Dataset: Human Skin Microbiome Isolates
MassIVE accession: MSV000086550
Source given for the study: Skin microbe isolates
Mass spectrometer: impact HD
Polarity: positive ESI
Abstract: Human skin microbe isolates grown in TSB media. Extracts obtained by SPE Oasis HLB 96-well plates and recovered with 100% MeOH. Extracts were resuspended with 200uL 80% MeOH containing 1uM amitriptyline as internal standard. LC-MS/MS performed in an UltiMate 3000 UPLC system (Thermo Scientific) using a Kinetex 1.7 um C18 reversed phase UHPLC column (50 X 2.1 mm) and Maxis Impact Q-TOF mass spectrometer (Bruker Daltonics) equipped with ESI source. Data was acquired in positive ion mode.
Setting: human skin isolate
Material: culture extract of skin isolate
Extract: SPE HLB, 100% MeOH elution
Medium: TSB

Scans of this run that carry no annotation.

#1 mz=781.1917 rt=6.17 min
peaks = {223.046: 6, 284.996: 6, 299.050: 10, 301.047: 7, 355.060: 13, 356.062: 12, 357.059: 14, 359.018: 7, 361.016: 6, 781.191: 100}

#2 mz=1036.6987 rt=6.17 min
peaks = {227.159: 44, 342.192: 48, 352.237: 25, 370.250: 27, 455.282: 67, 465.327: 30, 483.339: 32, 685.449: 100, 686.453: 44, 1036.697: 89}

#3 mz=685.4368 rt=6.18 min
peaks = {194.983: 5, 284.254: 2, 297.267: 4, 311.283: 7, 312.283: 2, 355.058: 2, 363.160: 2, 495.436: 3, 683.639: 2, 685.437: 100}

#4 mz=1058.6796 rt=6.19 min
peaks = {685.440: 1, 686.443: 1, 1058.679: 100}

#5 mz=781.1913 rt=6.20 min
peaks = {223.045: 6, 284.996: 6, 299.050: 9, 300.050: 5, 355.060: 13, 356.061: 11, 357.058: 11, 359.018: 6, 361.017: 6, 781.190: 100}

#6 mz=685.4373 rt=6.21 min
peaks = {194.983: 5, 211.125: 1, 297.262: 1, 298.271: 1, 311.283: 6, 495.426: 2, 685.437: 100}

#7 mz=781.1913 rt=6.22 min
peaks = {223.046: 6, 284.996: 6, 299.050: 10, 300.049: 5, 355.060: 14, 356.061: 12, 357.058: 13, 359.019: 7, 361.018: 5, 781.190: 100}

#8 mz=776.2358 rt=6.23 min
peaks = {223.046: 31, 225.026: 16, 284.996: 29, 299.049: 50, 355.060: 100, 356.061: 42, 357.059: 22, 359.019: 43, 371.092: 24, 429.082: 22}

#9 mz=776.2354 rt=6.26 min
peaks = {223.046: 31, 225.026: 15, 284.996: 29, 299.049: 49, 355.060: 100, 356.061: 38, 357.059: 20, 359.019: 40, 371.092: 25, 429.083: 19}

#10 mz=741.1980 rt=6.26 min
peaks = {149.020: 32, 167.033: 30, 225.025: 24, 239.078: 28, 281.037: 29, 299.049: 100, 300.050: 27, 355.059: 17, 359.018: 52, 415.030: 22}

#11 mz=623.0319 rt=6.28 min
peaks = {331.944: 10, 393.963: 21, 413.971: 14, 415.965: 13, 455.982: 21, 475.989: 22, 477.985: 38, 540.004: 100, 558.014: 31, 623.032: 78}

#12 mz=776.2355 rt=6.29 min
peaks = {223.046: 30, 284.997: 27, 299.049: 50, 355.060: 100, 356.061: 35, 357.058: 19, 359.019: 42, 360.019: 15, 371.092: 26, 429.082: 19}

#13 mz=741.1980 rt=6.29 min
peaks = {149.020: 29, 167.032: 30, 225.025: 21, 239.078: 27, 281.037: 28, 299.049: 100, 300.050: 27, 355.060: 17, 359.019: 50, 415.030: 22}

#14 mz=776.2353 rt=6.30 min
peaks = {223.046: 34, 281.037: 15, 284.996: 29, 299.049: 52, 355.060: 100, 356.061: 38, 357.058: 25, 359.019: 42, 371.092: 24, 429.082: 19}

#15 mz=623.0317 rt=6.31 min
peaks = {331.943: 12, 393.963: 23, 413.970: 15, 415.966: 13, 455.982: 20, 475.989: 23, 477.984: 36, 540.004: 100, 558.015: 32, 623.031: 78}

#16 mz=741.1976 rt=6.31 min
peaks = {149.020: 33, 167.032: 34, 225.025: 25, 239.078: 31, 281.037: 29, 299.049: 100, 300.050: 31, 355.060: 19, 359.020: 53, 415.030: 24}

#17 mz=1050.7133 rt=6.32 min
peaks = {227.158: 27, 342.193: 34, 352.240: 25, 370.250: 21, 455.281: 65, 483.340: 36, 596.426: 35, 699.467: 100, 700.470: 38, 1050.712: 83}

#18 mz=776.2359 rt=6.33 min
peaks = {223.046: 31, 284.996: 29, 299.049: 49, 300.050: 15, 355.060: 100, 356.061: 35, 357.058: 23, 359.019: 43, 371.092: 23, 429.082: 19}

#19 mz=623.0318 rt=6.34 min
peaks = {331.942: 13, 393.963: 22, 413.969: 13, 415.965: 13, 455.982: 20, 475.989: 23, 477.985: 37, 540.003: 100, 558.015: 33, 623.031: 83}

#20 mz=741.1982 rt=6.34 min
peaks = {149.020: 30, 167.033: 33, 225.025: 22, 239.078: 28, 281.037: 32, 299.049: 100, 300.050: 29, 359.019: 52, 360.019: 19, 415.030: 25}

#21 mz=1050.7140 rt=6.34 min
peaks = {227.158: 30, 342.192: 39, 352.237: 26, 455.280: 74, 483.337: 34, 596.428: 34, 699.467: 100, 700.469: 42, 937.630: 19, 1050.712: 90}

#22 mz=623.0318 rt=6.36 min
peaks = {331.943: 13, 393.963: 25, 413.970: 15, 415.966: 15, 455.982: 20, 475.989: 24, 477.985: 39, 540.004: 100, 558.015: 33, 623.032: 80}

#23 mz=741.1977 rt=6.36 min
peaks = {149.020: 32, 167.032: 34, 225.025: 23, 239.078: 28, 281.037: 29, 299.049: 100, 300.050: 27, 355.060: 18, 359.019: 55, 415.030: 25}

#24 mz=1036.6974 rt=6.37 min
peaks = {227.158: 36, 342.193: 43, 352.239: 39, 370.249: 28, 455.281: 73, 483.339: 31, 596.426: 27, 685.451: 100, 686.455: 52, 1036.696: 99}

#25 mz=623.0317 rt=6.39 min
peaks = {331.943: 13, 393.962: 23, 413.969: 14, 415.966: 15, 455.982: 21, 475.989: 23, 477.984: 37, 540.003: 100, 558.015: 32, 623.031: 76}

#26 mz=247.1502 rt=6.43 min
peaks = {70.030: 6, 98.029: 6, 107.030: 7, 120.052: 21, 124.059: 100, 125.061: 8, 148.062: 24, 153.042: 4, 154.049: 24, 165.090: 15}

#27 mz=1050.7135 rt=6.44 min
peaks = {227.158: 35, 342.192: 48, 352.239: 23, 455.281: 68, 483.340: 35, 568.369: 25, 596.425: 32, 699.468: 100, 700.471: 36, 1050.715: 80}

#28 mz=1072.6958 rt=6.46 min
peaks = {721.449: 1, 828.523: 1, 959.607: 1, 1072.695: 100}

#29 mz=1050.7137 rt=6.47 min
peaks = {227.158: 34, 342.193: 47, 352.238: 32, 370.250: 25, 455.281: 68, 483.339: 36, 596.426: 35, 699.467: 100, 700.470: 37, 1050.714: 84}

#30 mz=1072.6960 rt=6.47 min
peaks = {721.448: 1, 828.519: 1, 1072.696: 100}

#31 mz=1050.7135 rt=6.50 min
peaks = {227.158: 33, 342.192: 37, 352.238: 21, 455.281: 63, 465.326: 22, 483.338: 33, 596.427: 34, 699.465: 100, 700.469: 40, 1050.713: 79}

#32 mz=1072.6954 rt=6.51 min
peaks = {355.064: 1, 685.438: 1, 829.540: 1, 1072.694: 100}

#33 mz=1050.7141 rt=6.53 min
peaks = {227.158: 32, 342.192: 43, 352.239: 28, 455.282: 63, 465.326: 27, 483.338: 34, 596.426: 36, 699.465: 100, 700.470: 36, 1050.714: 100}

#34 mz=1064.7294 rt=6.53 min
peaks = {227.159: 23, 342.192: 40, 366.255: 21, 455.283: 60, 497.354: 27, 568.367: 22, 610.439: 33, 699.466: 100, 700.469: 38, 1064.728: 89}

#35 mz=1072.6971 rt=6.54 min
peaks = {229.102: 1, 299.047: 1, 355.061: 1, 381.274: 1, 624.457: 1, 624.493: 1, 699.462: 2, 1070.149: 1, 1070.194: 1, 1072.695: 100}

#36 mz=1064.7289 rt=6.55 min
peaks = {227.158: 40, 342.192: 45, 455.281: 75, 497.354: 23, 568.367: 23, 610.441: 32, 685.449: 36, 699.467: 91, 700.468: 35, 1064.729: 100}

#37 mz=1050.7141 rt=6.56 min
peaks = {199.161: 24, 227.159: 35, 229.101: 30, 342.193: 41, 455.281: 69, 596.432: 24, 685.451: 87, 686.454: 35, 699.466: 54, 1050.712: 100}

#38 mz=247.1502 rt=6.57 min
peaks = {98.028: 6, 103.024: 4, 105.037: 4, 107.031: 6, 120.053: 20, 124.059: 100, 125.062: 6, 148.062: 27, 154.048: 12, 165.092: 9}

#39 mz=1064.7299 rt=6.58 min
peaks = {227.160: 31, 342.192: 48, 366.256: 31, 455.283: 65, 497.361: 34, 685.449: 56, 699.467: 97, 700.468: 40, 951.645: 32, 1064.728: 100}

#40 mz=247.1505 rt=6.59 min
peaks = {70.031: 3, 83.027: 4, 98.027: 7, 107.031: 12, 120.052: 19, 124.059: 100, 125.060: 6, 148.062: 27, 154.049: 21, 165.091: 8}

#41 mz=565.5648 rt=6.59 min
peaks = {281.281: 17, 282.265: 100, 283.269: 27, 299.293: 16, 300.295: 6, 309.314: 14, 310.299: 99, 311.303: 24, 327.327: 21, 328.330: 7}

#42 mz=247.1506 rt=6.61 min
peaks = {98.028: 4, 103.023: 6, 107.031: 9, 120.052: 14, 124.059: 100, 125.061: 5, 148.062: 15, 154.048: 9, 165.090: 6, 172.089: 4}

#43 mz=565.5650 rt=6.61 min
peaks = {281.282: 17, 282.265: 98, 283.270: 19, 299.293: 19, 309.312: 16, 310.298: 100, 311.301: 29, 327.326: 17, 328.328: 6, 565.564: 4}

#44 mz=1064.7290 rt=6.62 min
peaks = {227.158: 21, 342.193: 36, 384.266: 18, 455.279: 52, 497.355: 31, 610.444: 26, 699.466: 100, 700.469: 35, 951.647: 17, 1064.728: 81}

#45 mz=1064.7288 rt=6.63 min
peaks = {227.158: 37, 342.192: 39, 366.255: 24, 384.264: 20, 455.281: 59, 497.354: 30, 610.444: 32, 699.466: 100, 700.470: 36, 1064.728: 76}

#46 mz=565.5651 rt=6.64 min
peaks = {281.281: 20, 282.266: 100, 283.268: 17, 299.293: 20, 309.315: 16, 310.299: 87, 311.302: 24, 327.325: 18, 328.330: 5, 565.567: 4}

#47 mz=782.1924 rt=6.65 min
peaks = {299.047: 10, 300.051: 9, 301.047: 13, 355.060: 11, 356.061: 16, 357.059: 22, 358.058: 11, 361.019: 10, 551.326: 10, 782.190: 100}

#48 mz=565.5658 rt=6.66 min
peaks = {281.282: 15, 282.266: 100, 283.270: 23, 299.292: 18, 300.295: 4, 309.314: 15, 310.299: 82, 311.302: 21, 312.305: 3, 327.325: 14}

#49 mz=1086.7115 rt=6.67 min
peaks = {423.238: 1, 1082.242: 1, 1083.224: 3, 1084.220: 2, 1085.204: 1, 1086.711: 100}

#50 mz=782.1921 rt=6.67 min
peaks = {284.995: 10, 301.049: 13, 355.060: 14, 356.062: 17, 357.059: 24, 358.058: 13, 361.019: 9, 551.325: 9, 607.391: 10, 782.190: 100}

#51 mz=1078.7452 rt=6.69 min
peaks = {227.157: 27, 342.192: 39, 380.272: 18, 455.281: 62, 511.370: 27, 568.369: 18, 624.458: 25, 699.466: 100, 700.470: 36, 1078.745: 71}

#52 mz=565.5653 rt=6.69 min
peaks = {281.282: 21, 282.266: 100, 283.268: 24, 299.292: 14, 300.296: 6, 309.313: 15, 310.299: 100, 311.301: 22, 327.326: 16, 328.331: 8}

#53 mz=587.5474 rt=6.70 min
peaks = {226.099: 1, 255.213: 4, 283.251: 1, 413.970: 1, 558.015: 11, 559.016: 1, 584.269: 1, 584.547: 2, 585.321: 1, 587.548: 100}

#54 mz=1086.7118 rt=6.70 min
peaks = {685.452: 1, 1083.228: 8, 1084.224: 6, 1086.710: 100}

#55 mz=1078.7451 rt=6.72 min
peaks = {342.191: 55, 398.279: 24, 455.283: 62, 511.373: 31, 624.453: 45, 685.436: 31, 699.466: 100, 700.469: 41, 737.544: 29, 1078.743: 71}

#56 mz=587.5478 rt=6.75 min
peaks = {255.217: 2, 361.185: 3, 455.988: 1, 475.991: 2, 558.016: 14, 584.273: 1, 585.406: 2, 585.448: 2, 586.042: 5, 587.547: 100}

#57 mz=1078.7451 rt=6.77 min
peaks = {227.158: 29, 342.192: 35, 380.271: 23, 398.282: 20, 455.281: 63, 511.371: 26, 624.458: 28, 699.466: 100, 700.470: 35, 1078.742: 77}

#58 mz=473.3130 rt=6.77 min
peaks = {249.052: 32, 250.060: 3, 305.118: 52, 306.123: 13, 307.098: 6, 361.183: 100, 362.186: 30, 363.160: 4, 417.246: 12, 418.251: 5}

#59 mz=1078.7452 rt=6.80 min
peaks = {227.159: 22, 342.192: 31, 380.272: 18, 455.282: 62, 511.372: 27, 568.367: 18, 624.460: 29, 699.466: 100, 700.469: 35, 1078.744: 75}

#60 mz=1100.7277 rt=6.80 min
peaks = {299.049: 1, 429.081: 1, 437.183: 1, 622.026: 1, 939.605: 1, 1100.726: 100}

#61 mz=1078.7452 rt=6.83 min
peaks = {245.171: 22, 342.192: 41, 380.270: 24, 455.281: 54, 511.367: 25, 568.367: 24, 624.459: 32, 699.465: 100, 700.468: 32, 1078.746: 68}

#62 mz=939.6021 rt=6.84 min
peaks = {415.171: 2, 416.173: 2, 471.234: 1, 472.237: 2, 527.302: 2, 528.303: 2, 661.411: 1, 694.369: 1, 937.588: 6, 939.602: 100}

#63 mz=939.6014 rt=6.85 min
peaks = {219.157: 1, 415.170: 2, 416.174: 2, 471.232: 2, 472.238: 1, 527.297: 1, 528.298: 2, 581.234: 1, 937.585: 7, 939.602: 100}

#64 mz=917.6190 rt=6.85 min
peaks = {259.154: 48, 415.169: 100, 416.172: 27, 471.234: 91, 472.237: 26, 527.298: 94, 528.302: 35, 563.226: 23, 581.237: 27, 731.417: 19}

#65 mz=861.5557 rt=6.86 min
peaks = {415.169: 100, 416.171: 25, 471.233: 77, 472.235: 27, 527.298: 68, 528.299: 22, 563.226: 21, 619.287: 14, 675.351: 14, 731.412: 13}

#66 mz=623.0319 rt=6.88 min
peaks = {331.942: 12, 393.963: 24, 413.970: 13, 415.966: 15, 455.982: 20, 475.990: 23, 477.984: 40, 540.003: 100, 558.014: 34, 623.031: 87}

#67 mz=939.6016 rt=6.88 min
peaks = {219.152: 2, 527.297: 2, 528.288: 2, 732.417: 2, 936.562: 1, 937.584: 17, 939.600: 100}

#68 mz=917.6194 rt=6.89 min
peaks = {259.154: 100, 260.159: 11, 415.169: 38, 416.177: 18, 471.232: 50, 472.237: 9, 527.295: 40, 528.301: 15, 563.227: 19, 581.236: 20}

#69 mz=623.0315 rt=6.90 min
peaks = {331.943: 14, 393.963: 26, 413.970: 16, 415.966: 15, 455.982: 21, 475.989: 24, 477.985: 38, 540.004: 100, 558.015: 33, 623.031: 78}

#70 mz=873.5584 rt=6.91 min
peaks = {259.154: 1, 495.262: 1, 551.326: 1, 607.396: 2, 631.348: 1, 663.455: 2, 664.455: 1, 709.182: 1, 871.569: 1, 873.559: 100}

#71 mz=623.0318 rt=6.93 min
peaks = {331.943: 13, 393.963: 22, 413.970: 15, 415.966: 14, 455.983: 20, 475.989: 24, 477.985: 39, 540.003: 100, 558.015: 33, 623.032: 82}

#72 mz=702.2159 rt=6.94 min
peaks = {194.983: 50, 223.046: 51, 225.025: 26, 284.998: 35, 299.050: 60, 355.060: 100, 356.060: 41, 359.019: 62, 360.020: 24, 429.082: 23}

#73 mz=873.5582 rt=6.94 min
peaks = {237.098: 1, 299.241: 1, 495.259: 1, 509.457: 1, 551.327: 1, 631.329: 1, 645.339: 2, 646.340: 1, 663.453: 1, 873.560: 100}

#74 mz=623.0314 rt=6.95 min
peaks = {331.943: 14, 393.963: 24, 413.970: 15, 415.965: 14, 455.983: 20, 475.989: 22, 477.985: 36, 540.003: 100, 558.015: 34, 623.032: 82}

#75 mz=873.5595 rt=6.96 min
peaks = {85.000: 1, 194.981: 1, 299.246: 1, 551.330: 2, 631.324: 2, 645.349: 3, 646.351: 1, 663.452: 1, 789.471: 1, 873.560: 100}

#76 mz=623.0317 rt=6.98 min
peaks = {331.943: 13, 393.962: 23, 413.971: 16, 415.966: 14, 455.983: 21, 475.990: 24, 477.985: 38, 540.004: 100, 558.015: 33, 623.032: 76}

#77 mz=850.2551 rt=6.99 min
peaks = {223.046: 22, 284.996: 21, 299.049: 37, 355.060: 100, 356.061: 37, 357.058: 20, 359.019: 40, 371.091: 31, 372.094: 11, 429.082: 22}

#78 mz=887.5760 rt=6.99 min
peaks = {177.108: 1, 223.047: 1, 233.172: 1, 239.077: 1, 266.988: 1, 355.060: 4, 359.017: 1, 371.091: 1, 429.084: 1, 887.575: 100}

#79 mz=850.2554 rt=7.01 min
peaks = {223.046: 21, 284.996: 21, 299.049: 36, 355.060: 100, 356.061: 36, 357.058: 20, 359.019: 36, 360.019: 12, 371.092: 27, 429.081: 20}

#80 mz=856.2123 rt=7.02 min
peaks = {284.997: 14, 299.049: 21, 301.047: 16, 355.060: 37, 356.061: 34, 357.059: 43, 358.059: 19, 359.020: 15, 361.017: 15, 856.211: 100}

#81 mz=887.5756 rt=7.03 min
peaks = {167.030: 1, 223.045: 2, 284.996: 1, 299.052: 4, 355.060: 8, 356.059: 1, 359.018: 5, 371.091: 2, 429.081: 2, 887.575: 100}

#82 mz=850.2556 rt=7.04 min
peaks = {223.046: 21, 284.996: 22, 299.049: 37, 355.060: 100, 356.061: 36, 357.059: 20, 359.019: 36, 360.020: 11, 371.092: 27, 429.082: 20}

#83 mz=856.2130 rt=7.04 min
peaks = {284.996: 13, 299.049: 19, 355.060: 38, 356.061: 35, 357.059: 46, 358.059: 18, 359.019: 16, 361.017: 15, 373.090: 13, 856.211: 100}

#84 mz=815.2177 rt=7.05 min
peaks = {149.020: 22, 167.032: 19, 221.066: 18, 239.078: 43, 281.037: 19, 284.997: 26, 299.049: 73, 355.060: 100, 356.061: 41, 359.019: 27}

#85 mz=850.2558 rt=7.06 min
peaks = {223.046: 22, 281.038: 12, 284.996: 22, 299.049: 36, 355.060: 100, 356.061: 35, 357.058: 22, 359.019: 35, 371.092: 27, 429.082: 20}

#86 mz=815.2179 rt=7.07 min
peaks = {149.020: 23, 167.033: 25, 221.066: 21, 225.025: 25, 239.078: 53, 284.996: 33, 299.049: 66, 355.060: 100, 356.060: 39, 359.018: 34}

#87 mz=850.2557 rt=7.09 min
peaks = {223.046: 22, 281.037: 12, 284.996: 22, 299.049: 37, 355.060: 100, 356.061: 36, 357.059: 20, 359.019: 35, 371.092: 27, 429.082: 20}

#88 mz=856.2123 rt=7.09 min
peaks = {223.046: 13, 299.049: 20, 355.060: 44, 356.060: 34, 357.059: 46, 358.059: 19, 359.019: 16, 361.017: 17, 373.090: 14, 856.211: 100}

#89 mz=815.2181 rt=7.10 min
peaks = {149.020: 20, 167.032: 21, 221.066: 20, 239.078: 46, 284.996: 28, 299.049: 67, 355.060: 100, 356.060: 39, 357.059: 21, 359.018: 28}

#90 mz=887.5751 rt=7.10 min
peaks = {223.046: 2, 284.996: 3, 299.050: 5, 341.008: 2, 355.060: 16, 359.019: 5, 371.091: 4, 429.085: 3, 645.349: 3, 887.574: 100}

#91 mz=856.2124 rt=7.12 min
peaks = {223.046: 13, 284.996: 13, 299.050: 21, 355.060: 45, 356.061: 37, 357.059: 49, 358.059: 18, 359.019: 17, 361.017: 18, 856.211: 100}

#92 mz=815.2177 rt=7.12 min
peaks = {149.020: 22, 167.033: 23, 225.025: 21, 239.078: 45, 281.038: 20, 284.996: 30, 299.049: 65, 355.060: 100, 356.061: 38, 359.019: 29}

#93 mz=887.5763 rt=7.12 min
peaks = {239.078: 3, 284.998: 3, 299.049: 7, 341.008: 2, 355.060: 21, 359.020: 8, 371.092: 4, 429.082: 5, 645.346: 4, 887.576: 100}

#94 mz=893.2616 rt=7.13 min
peaks = {223.046: 16, 284.996: 16, 299.049: 36, 355.061: 100, 356.061: 37, 357.058: 23, 359.019: 36, 371.093: 18, 429.082: 24, 889.575: 18}

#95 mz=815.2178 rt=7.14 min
peaks = {149.020: 22, 167.032: 22, 225.025: 21, 239.078: 49, 284.996: 30, 299.049: 68, 355.060: 100, 356.061: 32, 357.058: 21, 359.019: 29}

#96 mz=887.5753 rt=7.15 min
peaks = {223.045: 3, 239.079: 3, 284.995: 3, 299.050: 8, 355.060: 20, 359.019: 7, 371.092: 4, 429.083: 5, 645.344: 5, 887.575: 100}

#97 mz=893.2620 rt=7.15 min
peaks = {223.046: 16, 284.996: 18, 299.049: 37, 355.061: 100, 356.061: 33, 357.058: 19, 359.020: 36, 371.092: 21, 429.082: 22, 889.567: 18}

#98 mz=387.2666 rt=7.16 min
peaks = {109.072: 9, 149.021: 13, 167.032: 8, 207.013: 14, 223.044: 24, 225.025: 100, 226.023: 11, 227.018: 10, 281.034: 8, 299.048: 29}

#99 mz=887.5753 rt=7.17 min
peaks = {223.045: 3, 284.997: 4, 299.049: 7, 355.060: 17, 356.060: 3, 359.020: 6, 371.093: 3, 429.083: 5, 645.348: 7, 887.575: 100}

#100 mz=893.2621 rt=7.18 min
peaks = {239.077: 16, 299.049: 36, 355.060: 100, 356.060: 35, 357.059: 21, 359.019: 35, 371.092: 23, 429.082: 21, 889.560: 71, 890.560: 52}
